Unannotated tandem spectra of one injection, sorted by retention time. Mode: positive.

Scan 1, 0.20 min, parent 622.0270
Mz 393.965 Int 53
Mz 477.989 Int 106
Mz 540.002 Int 155
Mz 622.026 Int 999

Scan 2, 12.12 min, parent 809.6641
Mz 193.055 Int 28
Mz 249.079 Int 29
Mz 446.334 Int 36
Mz 769.667 Int 50
Mz 770.675 Int 30
Mz 771.675 Int 46
Mz 809.663 Int 999

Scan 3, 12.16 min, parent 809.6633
Mz 337.235 Int 75
Mz 338.237 Int 37
Mz 769.673 Int 39
Mz 770.673 Int 68
Mz 771.677 Int 37
Mz 772.675 Int 34
Mz 809.663 Int 999

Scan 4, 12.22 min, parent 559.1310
Mz 191.001 Int 16
Mz 207.033 Int 54
Mz 208.034 Int 35
Mz 209.030 Int 17
Mz 216.942 Int 16
Mz 223.064 Int 77
Mz 224.065 Int 46
Mz 225.060 Int 41
Mz 226.043 Int 21
Mz 266.999 Int 85
Mz 268.000 Int 40
Mz 268.998 Int 54
Mz 269.997 Int 22
Mz 281.051 Int 61
Mz 282.050 Int 74
Mz 283.050 Int 58
Mz 285.011 Int 18
Mz 287.008 Int 24
Mz 299.060 Int 14
Mz 337.236 Int 14
Mz 341.014 Int 15
Mz 342.018 Int 15
Mz 355.070 Int 70
Mz 356.070 Int 82
Mz 357.067 Int 85
Mz 358.068 Int 33
Mz 559.131 Int 999

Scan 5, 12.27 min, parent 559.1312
Mz 207.033 Int 116
Mz 208.032 Int 49
Mz 209.031 Int 58
Mz 216.942 Int 56
Mz 223.064 Int 72
Mz 224.066 Int 50
Mz 225.044 Int 47
Mz 266.999 Int 101
Mz 267.998 Int 64
Mz 268.996 Int 42
Mz 281.051 Int 94
Mz 282.054 Int 62
Mz 283.049 Int 58
Mz 337.234 Int 49
Mz 355.067 Int 84
Mz 356.072 Int 66
Mz 357.068 Int 88
Mz 358.070 Int 44
Mz 559.130 Int 999

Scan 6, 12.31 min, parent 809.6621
Mz 164.986 Int 20
Mz 200.953 Int 33
Mz 445.334 Int 25
Mz 447.327 Int 18
Mz 769.669 Int 45
Mz 770.672 Int 45
Mz 771.672 Int 25
Mz 772.673 Int 20
Mz 809.664 Int 999

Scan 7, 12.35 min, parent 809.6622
Mz 179.001 Int 16
Mz 193.054 Int 18
Mz 200.953 Int 19
Mz 445.332 Int 35
Mz 697.614 Int 17
Mz 769.668 Int 45
Mz 770.673 Int 63
Mz 771.681 Int 23
Mz 809.664 Int 999

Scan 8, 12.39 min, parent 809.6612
Mz 179.002 Int 18
Mz 445.328 Int 20
Mz 769.671 Int 32
Mz 770.673 Int 48
Mz 771.671 Int 22
Mz 809.663 Int 999

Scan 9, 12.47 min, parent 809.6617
Mz 445.334 Int 14
Mz 769.674 Int 19
Mz 770.674 Int 24
Mz 771.672 Int 21
Mz 772.676 Int 12
Mz 809.664 Int 999

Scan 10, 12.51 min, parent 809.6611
Mz 179.003 Int 11
Mz 769.671 Int 35
Mz 770.677 Int 28
Mz 771.677 Int 15
Mz 772.678 Int 12
Mz 809.664 Int 999

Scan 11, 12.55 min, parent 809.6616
Mz 158.966 Int 9
Mz 179.001 Int 14
Mz 445.339 Int 12
Mz 715.632 Int 9
Mz 769.671 Int 25
Mz 770.673 Int 29
Mz 771.673 Int 22
Mz 772.676 Int 11
Mz 809.665 Int 999

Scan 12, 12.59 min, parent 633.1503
Mz 147.067 Int 11
Mz 207.033 Int 67
Mz 208.033 Int 16
Mz 209.030 Int 15
Mz 223.064 Int 59
Mz 224.065 Int 34
Mz 225.061 Int 17
Mz 266.999 Int 88
Mz 267.998 Int 47
Mz 268.997 Int 47
Mz 269.998 Int 11
Mz 281.051 Int 82
Mz 282.051 Int 33
Mz 283.048 Int 43
Mz 284.051 Int 11
Mz 285.009 Int 20
Mz 286.012 Int 11
Mz 299.060 Int 11
Mz 301.061 Int 9
Mz 341.016 Int 43
Mz 342.019 Int 33
Mz 343.014 Int 35
Mz 355.068 Int 137
Mz 356.069 Int 92
Mz 357.067 Int 92
Mz 358.067 Int 25
Mz 359.065 Int 9
Mz 633.148 Int 999

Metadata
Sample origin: Streptomyces
Mass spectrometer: Bruker maXis ESI Quadrupole TOF
Preparation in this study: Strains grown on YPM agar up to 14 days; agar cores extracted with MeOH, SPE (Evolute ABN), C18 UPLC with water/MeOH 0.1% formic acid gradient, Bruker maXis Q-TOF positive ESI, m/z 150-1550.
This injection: material: agar culture extract; medium: YPM agar; extract: methanol, solid phase extraction
